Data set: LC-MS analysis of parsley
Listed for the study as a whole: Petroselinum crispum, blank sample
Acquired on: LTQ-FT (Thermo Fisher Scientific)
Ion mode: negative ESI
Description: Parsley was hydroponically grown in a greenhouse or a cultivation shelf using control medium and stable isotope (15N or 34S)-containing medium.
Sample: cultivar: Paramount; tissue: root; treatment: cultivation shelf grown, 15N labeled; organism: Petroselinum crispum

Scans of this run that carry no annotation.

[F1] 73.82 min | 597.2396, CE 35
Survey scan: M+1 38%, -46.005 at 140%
| m/z | rel. int. |
|---|---|
| 580.433 | 4 |
| 579.142 | 100 |
| 565.247 | 10 |
| 553.242 | 9 |
| 547.339 | 61 |
| 545.238 | 3 |
| 513.213 | 16 |
| 416.329 | 3 |

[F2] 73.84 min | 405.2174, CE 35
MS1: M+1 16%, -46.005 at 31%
| m/z | rel. int. |
|---|---|
| 387.288 | 3 |
| 361.107 | 7 |
| 359.277 | 100 |
| 341.406 | 13 |

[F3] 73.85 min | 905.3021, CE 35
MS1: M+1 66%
| m/z | rel. int. |
|---|---|
| 887.441 | 99 |
| 870.375 | 23 |
| 859.249 | 42 |
| 858.600 | 47 |
| 857.937 | 20 |
| 841.221 | 34 |
| 766.967 | 39 |
| 711.574 | 37 |
| 699.147 | 18 |
| 653.552 | 37 |
| 652.206 | 18 |
| 603.061 | 28 |
| 567.137 | 25 |
| 475.386 | 14 |
| 409.176 | 100 |
| 395.298 | 17 |
| 389.354 | 19 |
| 354.777 | 38 |

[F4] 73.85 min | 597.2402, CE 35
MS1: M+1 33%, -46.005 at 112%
| m/z | rel. int. |
|---|---|
| 579.310 | 100 |
| 578.637 | 20 |
| 565.150 | 6 |
| 553.249 | 5 |
| 552.402 | 5 |
| 547.293 | 69 |
| 545.086 | 8 |
| 513.213 | 12 |

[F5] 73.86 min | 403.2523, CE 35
| m/z | rel. int. |
|---|---|
| 387.886 | 3 |
| 385.273 | 15 |
| 359.295 | 100 |
| 357.122 | 36 |
| 339.350 | 20 |
| 315.353 | 7 |
| 275.144 | 7 |
| 273.245 | 6 |

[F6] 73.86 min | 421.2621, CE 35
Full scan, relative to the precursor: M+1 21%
| m/z | rel. int. |
|---|---|
| 403.490 | 38 |
| 378.077 | 6 |
| 377.362 | 34 |
| 376.002 | 3 |
| 375.193 | 62 |
| 374.330 | 12 |
| 365.954 | 9 |
| 357.434 | 100 |
| 349.343 | 7 |
| 344.898 | 7 |
| 343.418 | 6 |
| 341.226 | 4 |
| 333.376 | 4 |
| 325.362 | 8 |
| 321.393 | 16 |
| 247.180 | 9 |
| 191.050 | 4 |

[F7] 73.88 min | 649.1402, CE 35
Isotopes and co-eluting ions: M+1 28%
| m/z | rel. int. |
|---|---|
| 636.246 | 13 |
| 632.003 | 9 |
| 627.479 | 33 |
| 606.303 | 100 |
| 604.259 | 29 |
| 593.285 | 10 |
| 571.129 | 5 |
| 523.614 | 7 |
| 519.221 | 5 |
| 493.558 | 8 |
| 447.379 | 11 |
| 402.460 | 7 |
| 373.227 | 5 |
| 318.034 | 6 |
| 276.849 | 8 |
| 276.230 | 12 |
| 275.286 | 28 |
| 257.002 | 23 |

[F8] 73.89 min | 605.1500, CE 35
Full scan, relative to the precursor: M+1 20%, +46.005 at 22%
| m/z | rel. int. |
|---|---|
| 563.290 | 78 |
| 545.333 | 37 |
| 473.251 | 34 |
| 455.306 | 7 |
| 443.206 | 4 |
| 311.175 | 6 |
| 269.075 | 100 |

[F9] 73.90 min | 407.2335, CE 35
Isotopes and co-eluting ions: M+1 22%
| m/z | rel. int. |
|---|---|
| 389.337 | 100 |
| 375.262 | 10 |
| 363.308 | 66 |
| 361.233 | 32 |
| 347.314 | 3 |
| 345.233 | 8 |
| 343.257 | 15 |
| 331.360 | 88 |
| 319.263 | 35 |
| 310.949 | 5 |
| 303.373 | 10 |
| 293.198 | 6 |
| 291.319 | 5 |
| 289.257 | 6 |
| 287.176 | 27 |
| 271.310 | 7 |
| 261.309 | 12 |
| 193.030 | 9 |

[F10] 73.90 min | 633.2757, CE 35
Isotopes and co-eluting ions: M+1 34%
| m/z | rel. int. |
|---|---|
| 614.731 | 4 |
| 601.904 | 10 |
| 587.643 | 5 |
| 578.878 | 6 |
| 503.208 | 5 |
| 500.750 | 4 |
| 497.549 | 4 |
| 461.258 | 6 |
| 357.244 | 44 |
| 344.901 | 3 |
| 275.184 | 100 |
| 274.248 | 10 |
| 257.040 | 18 |

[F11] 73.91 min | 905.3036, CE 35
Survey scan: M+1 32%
| m/z | rel. int. |
|---|---|
| 890.184 | 24 |
| 886.149 | 19 |
| 883.764 | 25 |
| 882.060 | 31 |
| 861.425 | 21 |
| 858.954 | 65 |
| 826.047 | 20 |
| 815.250 | 23 |
| 786.517 | 60 |
| 781.047 | 26 |
| 756.594 | 17 |
| 711.327 | 67 |
| 603.204 | 34 |
| 535.137 | 33 |
| 533.367 | 20 |
| 456.280 | 21 |
| 409.289 | 100 |
| 296.353 | 16 |

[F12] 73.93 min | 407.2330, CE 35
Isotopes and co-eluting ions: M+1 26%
| m/z | rel. int. |
|---|---|
| 389.321 | 64 |
| 375.178 | 4 |
| 363.278 | 72 |
| 361.294 | 18 |
| 347.390 | 4 |
| 343.327 | 10 |
| 331.253 | 100 |
| 321.383 | 7 |
| 319.231 | 29 |
| 313.372 | 5 |
| 310.995 | 5 |
| 303.232 | 13 |
| 293.085 | 5 |
| 289.306 | 6 |
| 275.093 | 4 |
| 271.317 | 6 |
| 233.165 | 3 |
| 193.089 | 8 |

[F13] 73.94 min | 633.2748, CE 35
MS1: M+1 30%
| m/z | rel. int. |
|---|---|
| 615.249 | 13 |
| 602.354 | 5 |
| 587.143 | 4 |
| 573.446 | 3 |
| 503.169 | 20 |
| 446.280 | 3 |
| 357.412 | 39 |
| 275.124 | 100 |
| 257.057 | 25 |
| 213.154 | 5 |

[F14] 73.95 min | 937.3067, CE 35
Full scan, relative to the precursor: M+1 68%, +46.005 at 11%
| m/z | rel. int. |
|---|---|
| 799.286 | 100 |

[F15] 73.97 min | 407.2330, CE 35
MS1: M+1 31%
| m/z | rel. int. |
|---|---|
| 389.453 | 38 |
| 375.359 | 7 |
| 363.294 | 72 |
| 361.284 | 4 |
| 347.264 | 4 |
| 343.194 | 5 |
| 331.267 | 100 |
| 321.230 | 6 |
| 319.235 | 30 |
| 313.304 | 6 |
| 291.254 | 5 |
| 289.261 | 5 |
| 275.268 | 5 |
| 271.315 | 6 |
| 261.171 | 20 |
| 259.247 | 5 |
| 217.247 | 5 |
| 193.082 | 7 |

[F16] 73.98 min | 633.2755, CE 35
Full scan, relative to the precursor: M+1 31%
| m/z | rel. int. |
|---|---|
| 615.096 | 3 |
| 603.037 | 3 |
| 597.056 | 3 |
| 589.224 | 4 |
| 587.154 | 5 |
| 569.008 | 4 |
| 503.173 | 7 |
| 357.309 | 48 |
| 275.078 | 100 |
| 274.090 | 8 |
| 257.079 | 11 |
| 256.167 | 6 |
| 213.208 | 7 |
| 181.186 | 3 |

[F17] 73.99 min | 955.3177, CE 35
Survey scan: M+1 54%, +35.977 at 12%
| m/z | rel. int. |
|---|---|
| 937.409 | 4 |
| 911.492 | 7 |
| 908.692 | 4 |
| 885.886 | 4 |
| 817.369 | 4 |
| 803.353 | 100 |
| 802.749 | 8 |
| 644.592 | 4 |

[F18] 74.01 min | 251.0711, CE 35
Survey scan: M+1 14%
| m/z | rel. int. |
|---|---|
| 235.001 | 4 |
| 233.135 | 5 |
| 223.135 | 100 |
| 221.957 | 39 |
| 218.985 | 8 |
| 208.820 | 9 |
| 208.119 | 67 |
| 207.153 | 59 |
| 205.190 | 18 |
| 193.014 | 9 |
| 185.081 | 4 |
| 178.835 | 14 |
| 177.128 | 6 |
| 161.041 | 5 |
| 149.159 | 5 |

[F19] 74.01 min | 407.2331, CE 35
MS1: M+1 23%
| m/z | rel. int. |
|---|---|
| 390.453 | 29 |
| 389.346 | 24 |
| 376.326 | 9 |
| 375.207 | 9 |
| 364.321 | 82 |
| 363.348 | 63 |
| 362.097 | 8 |
| 346.329 | 9 |
| 332.290 | 100 |
| 331.283 | 75 |
| 320.299 | 32 |
| 319.262 | 37 |
| 304.342 | 9 |
| 303.358 | 9 |
| 288.354 | 23 |
| 287.332 | 26 |
| 272.336 | 6 |
| 192.989 | 11 |

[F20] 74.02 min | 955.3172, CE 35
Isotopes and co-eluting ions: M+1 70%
| m/z | rel. int. |
|---|---|
| 817.130 | 4 |
| 803.257 | 100 |

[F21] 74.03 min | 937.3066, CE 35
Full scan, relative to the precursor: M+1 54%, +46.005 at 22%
| m/z | rel. int. |
|---|---|
| 799.287 | 100 |

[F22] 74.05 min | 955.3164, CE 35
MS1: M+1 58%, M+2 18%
| m/z | rel. int. |
|---|---|
| 817.392 | 6 |
| 816.172 | 3 |
| 803.304 | 100 |

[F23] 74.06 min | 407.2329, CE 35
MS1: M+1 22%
| m/z | rel. int. |
|---|---|
| 389.465 | 13 |
| 376.172 | 7 |
| 375.207 | 8 |
| 364.280 | 85 |
| 363.292 | 67 |
| 347.240 | 6 |
| 345.291 | 10 |
| 332.246 | 90 |
| 331.294 | 100 |
| 319.295 | 47 |
| 303.301 | 14 |
| 288.306 | 27 |
| 287.270 | 37 |
| 271.249 | 7 |
| 262.234 | 12 |
| 261.263 | 25 |
| 259.224 | 7 |
| 193.031 | 11 |

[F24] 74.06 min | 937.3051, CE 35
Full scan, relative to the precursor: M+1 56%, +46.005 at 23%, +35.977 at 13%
| m/z | rel. int. |
|---|---|
| 799.306 | 100 |

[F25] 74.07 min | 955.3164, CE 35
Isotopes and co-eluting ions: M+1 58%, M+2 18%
| m/z | rel. int. |
|---|---|
| 938.254 | 4 |
| 804.268 | 100 |
| 803.334 | 24 |

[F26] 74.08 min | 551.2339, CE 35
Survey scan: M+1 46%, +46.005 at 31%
| m/z | rel. int. |
|---|---|
| 533.615 | 32 |
| 532.934 | 21 |
| 531.231 | 19 |
| 515.257 | 23 |
| 507.319 | 62 |
| 479.228 | 20 |
| 475.438 | 22 |
| 471.379 | 21 |
| 463.195 | 32 |
| 455.537 | 35 |
| 435.374 | 20 |
| 427.330 | 18 |
| 343.037 | 16 |
| 309.002 | 100 |
| 291.094 | 50 |
| 262.158 | 27 |
| 257.254 | 71 |
| 249.217 | 18 |

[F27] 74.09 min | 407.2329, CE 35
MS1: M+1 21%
| m/z | rel. int. |
|---|---|
| 390.332 | 6 |
| 389.328 | 9 |
| 375.263 | 7 |
| 364.295 | 21 |
| 363.310 | 68 |
| 345.255 | 7 |
| 332.354 | 33 |
| 331.276 | 100 |
| 321.375 | 6 |
| 320.300 | 11 |
| 319.293 | 35 |
| 313.226 | 6 |
| 303.297 | 14 |
| 288.299 | 10 |
| 287.256 | 26 |
| 271.226 | 6 |
| 261.269 | 18 |
| 193.073 | 10 |

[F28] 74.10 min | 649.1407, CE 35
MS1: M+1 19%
| m/z | rel. int. |
|---|---|
| 631.510 | 4 |
| 605.284 | 100 |
| 602.870 | 8 |
| 498.403 | 6 |

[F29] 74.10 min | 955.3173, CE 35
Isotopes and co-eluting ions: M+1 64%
| m/z | rel. int. |
|---|---|
| 818.520 | 4 |
| 804.292 | 100 |
| 803.468 | 25 |
| 684.260 | 3 |

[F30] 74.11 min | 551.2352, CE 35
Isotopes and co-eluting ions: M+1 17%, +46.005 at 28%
| m/z | rel. int. |
|---|---|
| 536.426 | 18 |
| 533.528 | 62 |
| 531.263 | 12 |
| 524.232 | 19 |
| 514.833 | 19 |
| 507.087 | 44 |
| 505.071 | 14 |
| 479.467 | 13 |
| 461.500 | 14 |
| 455.412 | 46 |
| 454.760 | 37 |
| 414.302 | 22 |
| 401.273 | 13 |
| 342.920 | 12 |
| 308.999 | 100 |
| 291.071 | 21 |
| 257.111 | 99 |
| 180.909 | 17 |

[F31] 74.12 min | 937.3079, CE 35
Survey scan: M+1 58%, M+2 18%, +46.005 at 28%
| m/z | rel. int. |
|---|---|
| 800.352 | 100 |
| 799.321 | 36 |

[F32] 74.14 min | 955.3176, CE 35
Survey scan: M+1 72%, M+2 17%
| m/z | rel. int. |
|---|---|
| 938.137 | 4 |
| 804.414 | 100 |
| 803.510 | 26 |

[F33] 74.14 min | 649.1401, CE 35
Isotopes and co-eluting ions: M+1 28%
| m/z | rel. int. |
|---|---|
| 631.625 | 5 |
| 613.393 | 5 |
| 605.225 | 100 |
| 565.502 | 3 |
| 530.467 | 7 |
| 435.421 | 6 |
| 397.480 | 4 |
| 391.089 | 3 |

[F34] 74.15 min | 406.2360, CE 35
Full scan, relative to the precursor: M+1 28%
| m/z | rel. int. |
|---|---|
| 388.271 | 11 |
| 387.463 | 9 |
| 374.248 | 20 |
| 362.325 | 100 |
| 360.274 | 33 |
| 359.310 | 11 |
| 342.310 | 9 |
| 330.348 | 100 |
| 320.176 | 12 |
| 319.284 | 19 |
| 318.246 | 26 |
| 311.042 | 12 |
| 303.210 | 11 |
| 302.272 | 13 |
| 288.324 | 12 |
| 287.177 | 15 |
| 286.245 | 32 |
| 270.333 | 11 |

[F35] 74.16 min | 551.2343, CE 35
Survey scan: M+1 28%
| m/z | rel. int. |
|---|---|
| 533.168 | 16 |
| 515.350 | 24 |
| 513.427 | 27 |
| 507.332 | 100 |
| 505.396 | 27 |
| 504.526 | 18 |
| 480.523 | 22 |
| 475.400 | 20 |
| 455.373 | 78 |
| 431.473 | 14 |
| 385.372 | 29 |
| 367.377 | 19 |
| 347.189 | 19 |
| 326.984 | 29 |
| 309.162 | 79 |
| 291.158 | 49 |
| 257.162 | 27 |
| 205.045 | 29 |

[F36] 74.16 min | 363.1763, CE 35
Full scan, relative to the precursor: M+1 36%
| m/z | rel. int. |
|---|---|
| 344.833 | 53 |
| 331.400 | 72 |
| 330.746 | 12 |
| 329.213 | 100 |
| 319.232 | 92 |
| 317.228 | 69 |
| 311.182 | 22 |
| 303.264 | 42 |
| 301.065 | 12 |
| 299.251 | 9 |
| 293.254 | 10 |
| 285.320 | 57 |
| 275.163 | 13 |
| 273.236 | 33 |
| 267.080 | 19 |
| 259.183 | 14 |
| 197.077 | 16 |
| 144.957 | 27 |

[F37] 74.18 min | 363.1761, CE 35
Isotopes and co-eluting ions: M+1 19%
| m/z | rel. int. |
|---|---|
| 345.016 | 52 |
| 331.304 | 70 |
| 329.369 | 78 |
| 319.245 | 100 |
| 317.209 | 91 |
| 303.265 | 28 |
| 299.182 | 25 |
| 287.255 | 22 |
| 285.220 | 39 |
| 275.140 | 16 |
| 273.309 | 55 |
| 261.169 | 16 |
| 259.187 | 17 |
| 231.223 | 19 |
| 197.027 | 19 |
| 172.902 | 30 |
| 145.074 | 37 |
| 120.996 | 15 |

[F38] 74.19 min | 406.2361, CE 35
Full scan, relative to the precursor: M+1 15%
| m/z | rel. int. |
|---|---|
| 387.913 | 5 |
| 374.215 | 11 |
| 362.416 | 65 |
| 360.335 | 12 |
| 359.685 | 8 |
| 347.410 | 7 |
| 330.229 | 100 |
| 320.091 | 5 |
| 319.356 | 15 |
| 318.297 | 14 |
| 310.975 | 8 |
| 303.303 | 8 |
| 302.323 | 8 |
| 288.324 | 7 |
| 261.249 | 17 |
| 193.044 | 8 |
| 192.129 | 3 |

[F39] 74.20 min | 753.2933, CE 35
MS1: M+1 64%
| m/z | rel. int. |
|---|---|
| 735.387 | 3 |
| 709.405 | 6 |
| 706.958 | 4 |
| 511.283 | 100 |
| 493.169 | 23 |
| 477.166 | 5 |
| 475.256 | 6 |
| 459.456 | 6 |
| 441.282 | 3 |
| 259.085 | 4 |
| 240.903 | 3 |

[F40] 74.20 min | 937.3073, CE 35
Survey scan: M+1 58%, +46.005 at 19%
| m/z | rel. int. |
|---|---|
| 800.449 | 100 |
| 799.508 | 48 |

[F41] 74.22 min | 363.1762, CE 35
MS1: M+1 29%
| m/z | rel. int. |
|---|---|
| 344.807 | 27 |
| 331.199 | 32 |
| 329.221 | 100 |
| 319.253 | 71 |
| 317.253 | 70 |
| 301.280 | 11 |
| 285.317 | 50 |
| 275.240 | 21 |
| 273.250 | 34 |
| 267.205 | 17 |
| 259.250 | 12 |
| 251.289 | 7 |
| 233.252 | 7 |
| 197.039 | 13 |
| 172.992 | 28 |
| 144.995 | 26 |
| 139.013 | 8 |
| 120.974 | 10 |

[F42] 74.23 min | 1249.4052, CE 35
| m/z | rel. int. |
|---|---|
| 1205.380 | 9 |
| 1204.627 | 8 |
| 1129.421 | 9 |
| 1125.445 | 12 |
| 1111.375 | 91 |
| 1110.482 | 24 |
| 1093.440 | 10 |
| 1085.400 | 100 |
| 1084.340 | 8 |
| 1083.315 | 21 |
| 991.464 | 37 |
| 990.630 | 11 |
| 973.155 | 12 |
| 965.295 | 6 |
| 961.411 | 5 |
| 947.403 | 41 |
| 929.307 | 6 |
| 783.503 | 7 |

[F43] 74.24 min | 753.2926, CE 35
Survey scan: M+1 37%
| m/z | rel. int. |
|---|---|
| 735.660 | 4 |
| 734.828 | 4 |
| 709.408 | 4 |
| 511.228 | 100 |
| 493.168 | 47 |
| 477.083 | 9 |
| 475.213 | 9 |
| 459.197 | 5 |
| 441.265 | 5 |
| 415.245 | 3 |
| 380.938 | 3 |
| 329.245 | 3 |
| 259.141 | 4 |
| 241.126 | 3 |

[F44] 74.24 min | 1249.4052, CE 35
| m/z | rel. int. |
|---|---|
| 1217.360 | 9 |
| 1129.417 | 12 |
| 1125.364 | 10 |
| 1112.454 | 41 |
| 1111.397 | 73 |
| 1110.753 | 13 |
| 1086.479 | 53 |
| 1085.464 | 100 |
| 1084.626 | 22 |
| 1083.351 | 14 |
| 1079.457 | 11 |
| 992.299 | 20 |
| 991.261 | 32 |
| 973.323 | 10 |
| 959.313 | 9 |
| 948.510 | 20 |
| 947.347 | 41 |
| 783.467 | 8 |

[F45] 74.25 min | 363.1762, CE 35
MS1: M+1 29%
| m/z | rel. int. |
|---|---|
| 346.219 | 49 |
| 332.197 | 24 |
| 330.209 | 93 |
| 329.097 | 10 |
| 320.309 | 77 |
| 318.234 | 100 |
| 317.396 | 22 |
| 312.173 | 11 |
| 300.306 | 25 |
| 299.044 | 16 |
| 294.214 | 12 |
| 286.282 | 52 |
| 276.022 | 16 |
| 231.160 | 8 |
| 224.031 | 8 |
| 179.889 | 9 |
| 153.967 | 13 |
| 144.993 | 11 |

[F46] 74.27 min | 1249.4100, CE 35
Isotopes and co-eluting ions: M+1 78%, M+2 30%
| m/z | rel. int. |
|---|---|
| 1217.328 | 9 |
| 1205.525 | 10 |
| 1204.586 | 6 |
| 1129.473 | 13 |
| 1125.445 | 15 |
| 1111.390 | 86 |
| 1110.312 | 13 |
| 1085.368 | 100 |
| 1083.485 | 22 |
| 1079.389 | 8 |
| 1053.340 | 7 |
| 991.426 | 30 |
| 990.455 | 15 |
| 973.341 | 9 |
| 959.322 | 6 |
| 947.478 | 36 |
| 929.372 | 8 |
| 921.310 | 18 |

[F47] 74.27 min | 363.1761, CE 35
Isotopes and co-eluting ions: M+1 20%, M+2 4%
| m/z | rel. int. |
|---|---|
| 348.306 | 8 |
| 346.170 | 46 |
| 345.361 | 15 |
| 332.231 | 15 |
| 331.342 | 8 |
| 330.378 | 100 |
| 329.270 | 12 |
| 320.277 | 72 |
| 318.247 | 52 |
| 317.091 | 17 |
| 312.182 | 14 |
| 304.001 | 20 |
| 292.678 | 8 |
| 286.250 | 45 |
| 285.161 | 8 |
| 260.170 | 10 |
| 172.874 | 15 |
| 120.954 | 11 |

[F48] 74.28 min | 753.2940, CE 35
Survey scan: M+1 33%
| m/z | rel. int. |
|---|---|
| 735.234 | 5 |
| 709.390 | 7 |
| 511.341 | 100 |
| 510.622 | 9 |
| 493.242 | 32 |
| 477.032 | 5 |
| 475.039 | 7 |
| 441.353 | 4 |
| 259.147 | 7 |

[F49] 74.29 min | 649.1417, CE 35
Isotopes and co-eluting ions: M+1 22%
| m/z | rel. int. |
|---|---|
| 634.084 | 10 |
| 631.259 | 7 |
| 616.090 | 4 |
| 607.449 | 5 |
| 605.338 | 100 |
| 604.583 | 6 |
| 590.489 | 7 |
| 563.916 | 6 |
| 531.389 | 7 |
| 528.228 | 12 |
| 518.985 | 11 |
| 500.285 | 8 |
| 483.999 | 4 |
| 445.260 | 11 |
| 399.413 | 5 |
| 344.938 | 5 |
| 341.002 | 9 |
| 296.313 | 9 |

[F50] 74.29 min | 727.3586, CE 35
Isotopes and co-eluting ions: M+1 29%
| m/z | rel. int. |
|---|---|
| 709.331 | 100 |
| 695.139 | 80 |
| 680.883 | 30 |
| 664.849 | 49 |
| 661.689 | 36 |
| 632.980 | 44 |
| 627.781 | 34 |
| 578.920 | 44 |
| 549.596 | 40 |
| 519.069 | 71 |
| 469.176 | 37 |
| 457.321 | 39 |
| 450.981 | 53 |
| 431.430 | 56 |
| 417.250 | 69 |
| 407.130 | 41 |
| 366.379 | 49 |
| 337.412 | 37 |

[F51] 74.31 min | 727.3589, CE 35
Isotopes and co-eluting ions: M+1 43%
| m/z | rel. int. |
|---|---|
| 709.731 | 75 |
| 699.442 | 51 |
| 695.207 | 100 |
| 693.459 | 53 |
| 614.409 | 39 |
| 565.044 | 35 |
| 557.259 | 32 |
| 533.573 | 27 |
| 455.432 | 28 |
| 453.013 | 63 |
| 451.195 | 35 |
| 433.472 | 35 |
| 385.154 | 52 |
| 355.052 | 26 |
| 329.032 | 39 |
| 322.250 | 27 |
| 301.057 | 63 |
| 231.182 | 26 |

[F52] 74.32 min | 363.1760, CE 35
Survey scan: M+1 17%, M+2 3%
| m/z | rel. int. |
|---|---|
| 346.354 | 12 |
| 332.257 | 20 |
| 331.243 | 13 |
| 330.343 | 93 |
| 328.794 | 14 |
| 320.161 | 100 |
| 318.320 | 100 |
| 304.228 | 18 |
| 290.196 | 15 |
| 287.308 | 14 |
| 276.290 | 19 |
| 274.090 | 17 |
| 268.115 | 14 |
| 260.247 | 24 |
| 242.193 | 14 |
| 174.189 | 14 |
| 173.209 | 17 |
| 144.839 | 17 |

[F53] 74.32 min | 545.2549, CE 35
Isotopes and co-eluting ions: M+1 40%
| m/z | rel. int. |
|---|---|
| 527.185 | 24 |
| 502.153 | 35 |
| 499.431 | 17 |
| 491.417 | 16 |
| 485.198 | 100 |
| 481.175 | 30 |
| 459.114 | 24 |
| 457.420 | 24 |
| 439.535 | 37 |
| 380.991 | 29 |
| 379.318 | 34 |
| 363.326 | 27 |
| 337.119 | 34 |
| 323.252 | 24 |
| 270.295 | 26 |
| 269.052 | 14 |
| 233.137 | 15 |
| 181.139 | 28 |

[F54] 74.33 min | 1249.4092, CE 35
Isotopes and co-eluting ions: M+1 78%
| m/z | rel. int. |
|---|---|
| 1205.486 | 8 |
| 1129.356 | 6 |
| 1125.424 | 19 |
| 1111.456 | 71 |
| 1110.471 | 15 |
| 1085.418 | 100 |
| 1083.407 | 22 |
| 1079.378 | 6 |
| 1053.281 | 5 |
| 991.349 | 21 |
| 990.703 | 19 |
| 989.477 | 7 |
| 975.696 | 6 |
| 965.234 | 7 |
| 958.941 | 7 |
| 947.406 | 34 |
| 903.456 | 6 |
| 783.397 | 6 |

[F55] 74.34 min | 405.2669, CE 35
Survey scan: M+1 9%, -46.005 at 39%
| m/z | rel. int. |
|---|---|
| 387.336 | 17 |
| 361.363 | 9 |
| 359.251 | 100 |
| 345.158 | 5 |
| 343.352 | 3 |
| 341.342 | 24 |

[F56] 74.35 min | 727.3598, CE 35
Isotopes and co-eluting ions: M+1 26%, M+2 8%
| m/z | rel. int. |
|---|---|
| 709.345 | 25 |
| 708.728 | 16 |
| 695.092 | 100 |
| 694.332 | 23 |
| 683.536 | 18 |
| 682.558 | 22 |
| 657.520 | 24 |
| 599.320 | 23 |
| 589.422 | 25 |
| 545.225 | 52 |
| 533.381 | 63 |
| 501.112 | 20 |
| 494.888 | 20 |
| 475.298 | 49 |
| 415.114 | 25 |
| 411.963 | 35 |
| 365.857 | 36 |
| 319.247 | 33 |

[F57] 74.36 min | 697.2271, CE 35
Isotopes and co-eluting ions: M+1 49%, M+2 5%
| m/z | rel. int. |
|---|---|
| 678.928 | 10 |
| 653.292 | 27 |
| 581.689 | 18 |
| 551.148 | 17 |
| 533.399 | 9 |
| 521.269 | 98 |
| 519.341 | 27 |
| 515.267 | 8 |
| 503.204 | 7 |
| 501.167 | 100 |
| 489.480 | 16 |
| 457.291 | 22 |
| 409.208 | 9 |
| 395.240 | 12 |
| 340.915 | 16 |
| 311.299 | 8 |
| 296.935 | 11 |
| 280.070 | 7 |

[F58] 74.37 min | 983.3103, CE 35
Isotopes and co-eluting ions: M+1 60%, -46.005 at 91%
| m/z | rel. int. |
|---|---|
| 964.718 | 29 |
| 953.722 | 27 |
| 938.471 | 100 |
| 936.833 | 31 |
| 873.376 | 63 |
| 846.249 | 43 |
| 844.915 | 74 |
| 838.678 | 32 |
| 819.171 | 73 |
| 803.114 | 49 |
| 774.464 | 90 |
| 749.611 | 31 |
| 722.783 | 40 |
| 670.465 | 87 |
| 617.623 | 30 |
| 533.153 | 61 |
| 395.362 | 37 |
| 362.215 | 40 |

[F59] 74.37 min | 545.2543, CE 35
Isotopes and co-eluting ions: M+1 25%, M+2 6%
| m/z | rel. int. |
|---|---|
| 528.048 | 56 |
| 527.364 | 28 |
| 509.584 | 56 |
| 501.496 | 100 |
| 485.265 | 86 |
| 483.522 | 47 |
| 482.452 | 54 |
| 481.228 | 55 |
| 459.389 | 45 |
| 458.410 | 51 |
| 445.164 | 45 |
| 396.339 | 40 |
| 382.284 | 41 |
| 381.376 | 37 |
| 363.208 | 32 |
| 294.287 | 27 |
| 259.303 | 51 |
| 197.146 | 35 |

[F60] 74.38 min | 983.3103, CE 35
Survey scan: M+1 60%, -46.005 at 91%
| m/z | rel. int. |
|---|---|
| 966.823 | 63 |
| 966.110 | 32 |
| 962.052 | 25 |
| 957.778 | 31 |
| 956.791 | 58 |
| 952.275 | 58 |
| 944.442 | 34 |
| 939.683 | 26 |
| 909.756 | 41 |
| 850.215 | 71 |
| 830.208 | 100 |
| 802.717 | 24 |
| 725.443 | 27 |
| 665.555 | 61 |
| 562.460 | 30 |
| 448.443 | 34 |
| 416.236 | 32 |
| 365.229 | 53 |

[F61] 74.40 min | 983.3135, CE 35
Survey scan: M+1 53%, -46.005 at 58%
| m/z | rel. int. |
|---|---|
| 973.851 | 11 |
| 945.321 | 37 |
| 923.371 | 16 |
| 906.988 | 21 |
| 895.391 | 45 |
| 883.964 | 10 |
| 848.905 | 14 |
| 845.348 | 100 |
| 844.444 | 41 |
| 843.717 | 11 |
| 804.542 | 16 |
| 757.114 | 9 |
| 741.760 | 14 |
| 732.660 | 10 |
| 663.135 | 18 |
| 656.401 | 16 |
| 537.357 | 9 |
| 368.445 | 20 |

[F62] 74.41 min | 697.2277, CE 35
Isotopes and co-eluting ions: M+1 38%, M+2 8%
| m/z | rel. int. |
|---|---|
| 679.352 | 7 |
| 653.322 | 12 |
| 610.988 | 5 |
| 551.111 | 12 |
| 537.504 | 11 |
| 521.263 | 74 |
| 519.240 | 7 |
| 503.176 | 10 |
| 501.222 | 100 |
| 489.495 | 6 |
| 485.415 | 5 |
| 457.311 | 15 |
| 395.287 | 23 |
| 341.084 | 11 |
| 340.195 | 7 |
| 339.175 | 6 |
| 311.187 | 5 |
| 256.101 | 4 |

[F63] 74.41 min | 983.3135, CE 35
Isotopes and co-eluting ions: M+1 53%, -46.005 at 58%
| m/z | rel. int. |
|---|---|
| 970.823 | 15 |
| 969.683 | 42 |
| 966.316 | 26 |
| 954.387 | 64 |
| 952.523 | 20 |
| 939.193 | 81 |
| 921.434 | 19 |
| 883.382 | 22 |
| 880.429 | 29 |
| 877.751 | 17 |
| 855.898 | 100 |
| 818.815 | 49 |
| 816.467 | 39 |
| 691.499 | 23 |
| 669.226 | 61 |
| 601.563 | 18 |
| 492.392 | 44 |
| 341.118 | 49 |

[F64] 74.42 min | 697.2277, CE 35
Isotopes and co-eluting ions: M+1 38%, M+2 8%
| m/z | rel. int. |
|---|---|
| 680.272 | 7 |
| 654.209 | 20 |
| 653.152 | 20 |
| 552.468 | 10 |
| 533.226 | 9 |
| 522.267 | 33 |
| 521.326 | 52 |
| 519.256 | 16 |
| 503.137 | 6 |
| 502.189 | 63 |
| 501.233 | 100 |
| 489.274 | 7 |
| 458.247 | 7 |
| 457.372 | 10 |
| 396.123 | 6 |
| 395.243 | 25 |
| 341.199 | 14 |
| 340.335 | 10 |

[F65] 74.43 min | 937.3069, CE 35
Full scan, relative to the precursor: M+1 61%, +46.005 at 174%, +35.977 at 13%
| m/z | rel. int. |
|---|---|
| 818.231 | 100 |
| 817.211 | 38 |
| 800.385 | 35 |
| 799.320 | 26 |
| 774.378 | 29 |
| 773.318 | 13 |
| 772.711 | 5 |
| 680.326 | 11 |
| 679.240 | 6 |
| 636.426 | 4 |
| 626.259 | 38 |
| 625.280 | 41 |
| 487.348 | 3 |

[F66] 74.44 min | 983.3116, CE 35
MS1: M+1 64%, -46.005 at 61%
| m/z | rel. int. |
|---|---|
| 969.011 | 34 |
| 964.690 | 72 |
| 938.551 | 81 |
| 935.681 | 86 |
| 907.798 | 84 |
| 894.869 | 39 |
| 879.734 | 35 |
| 845.622 | 45 |
| 834.058 | 25 |
| 823.265 | 52 |
| 788.365 | 16 |
| 758.500 | 40 |
| 708.202 | 54 |
| 680.342 | 21 |
| 667.195 | 100 |
| 639.396 | 27 |
| 611.606 | 55 |
| 453.083 | 24 |

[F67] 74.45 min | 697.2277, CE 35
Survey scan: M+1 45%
| m/z | rel. int. |
|---|---|
| 653.295 | 10 |
| 613.138 | 4 |
| 551.151 | 9 |
| 521.296 | 74 |
| 519.261 | 9 |
| 503.231 | 5 |
| 501.285 | 100 |
| 489.202 | 7 |
| 457.336 | 7 |
| 417.304 | 5 |
| 415.189 | 5 |
| 395.255 | 25 |
| 341.274 | 8 |
| 340.217 | 5 |
| 323.375 | 8 |
| 311.187 | 5 |
| 297.340 | 5 |
| 241.198 | 5 |

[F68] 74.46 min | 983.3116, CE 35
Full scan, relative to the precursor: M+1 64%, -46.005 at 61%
| m/z | rel. int. |
|---|---|
| 966.827 | 47 |
| 938.492 | 56 |
| 910.549 | 27 |
| 892.633 | 34 |
| 880.567 | 48 |
| 868.664 | 89 |
| 849.441 | 45 |
| 845.331 | 16 |
| 837.730 | 100 |
| 830.264 | 24 |
| 816.227 | 38 |
| 742.363 | 67 |
| 696.400 | 62 |
| 678.309 | 33 |
| 532.163 | 38 |
| 453.338 | 49 |
| 380.433 | 54 |
| 314.086 | 19 |

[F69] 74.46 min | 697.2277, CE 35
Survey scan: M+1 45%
| m/z | rel. int. |
|---|---|
| 679.708 | 7 |
| 552.266 | 6 |
| 551.373 | 10 |
| 522.285 | 36 |
| 521.260 | 38 |
| 520.343 | 9 |
| 519.305 | 17 |
| 503.366 | 8 |
| 502.310 | 39 |
| 501.273 | 100 |
| 489.296 | 8 |
| 457.235 | 5 |
| 396.182 | 6 |
| 395.211 | 25 |
| 342.266 | 5 |
| 341.236 | 11 |
| 340.242 | 8 |
| 311.119 | 9 |

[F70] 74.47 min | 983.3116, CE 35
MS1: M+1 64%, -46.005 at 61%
| m/z | rel. int. |
|---|---|
| 955.445 | 15 |
| 953.521 | 50 |
| 951.943 | 14 |
| 938.569 | 8 |
| 923.929 | 30 |
| 909.484 | 35 |
| 871.855 | 63 |
| 849.076 | 29 |
| 847.338 | 37 |
| 832.386 | 14 |
| 819.488 | 61 |
| 789.217 | 20 |
| 786.893 | 28 |
| 732.970 | 18 |
| 695.332 | 100 |
| 643.302 | 29 |
| 447.109 | 9 |
| 417.355 | 28 |

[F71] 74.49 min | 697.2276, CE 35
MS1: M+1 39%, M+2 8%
| m/z | rel. int. |
|---|---|
| 680.493 | 4 |
| 679.586 | 5 |
| 653.370 | 10 |
| 551.306 | 11 |
| 522.389 | 21 |
| 521.212 | 49 |
| 519.376 | 12 |
| 502.347 | 36 |
| 501.242 | 100 |
| 489.219 | 8 |
| 457.328 | 9 |
| 417.332 | 4 |
| 395.296 | 22 |
| 341.198 | 11 |
| 323.196 | 8 |
| 311.266 | 8 |
| 297.306 | 7 |
| 295.209 | 5 |

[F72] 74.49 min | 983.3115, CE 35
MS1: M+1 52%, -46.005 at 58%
| m/z | rel. int. |
|---|---|
| 964.763 | 16 |
| 957.794 | 14 |
| 953.553 | 51 |
| 946.104 | 13 |
| 941.442 | 100 |
| 921.186 | 17 |
| 915.799 | 76 |
| 865.116 | 62 |
| 844.237 | 20 |
| 830.772 | 36 |
| 823.277 | 23 |
| 807.462 | 29 |
| 803.066 | 13 |
| 741.363 | 36 |
| 687.439 | 15 |
| 677.615 | 44 |
| 675.528 | 45 |
| 625.469 | 39 |

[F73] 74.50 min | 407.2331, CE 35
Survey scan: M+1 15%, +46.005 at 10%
| m/z | rel. int. |
|---|---|
| 389.353 | 89 |
| 375.232 | 6 |
| 363.247 | 72 |
| 361.234 | 16 |
| 347.306 | 5 |
| 343.372 | 14 |
| 331.369 | 100 |
| 321.306 | 5 |
| 319.307 | 30 |
| 313.239 | 7 |
| 311.033 | 15 |
| 303.236 | 15 |
| 287.309 | 27 |
| 271.234 | 7 |
| 261.238 | 13 |
| 259.209 | 5 |
| 217.070 | 4 |
| 193.093 | 6 |

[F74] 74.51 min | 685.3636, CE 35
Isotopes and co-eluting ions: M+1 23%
| m/z | rel. int. |
|---|---|
| 667.288 | 7 |
| 639.378 | 100 |
| 554.342 | 4 |
| 423.354 | 6 |
| 415.292 | 8 |
| 397.185 | 7 |
| 279.301 | 37 |
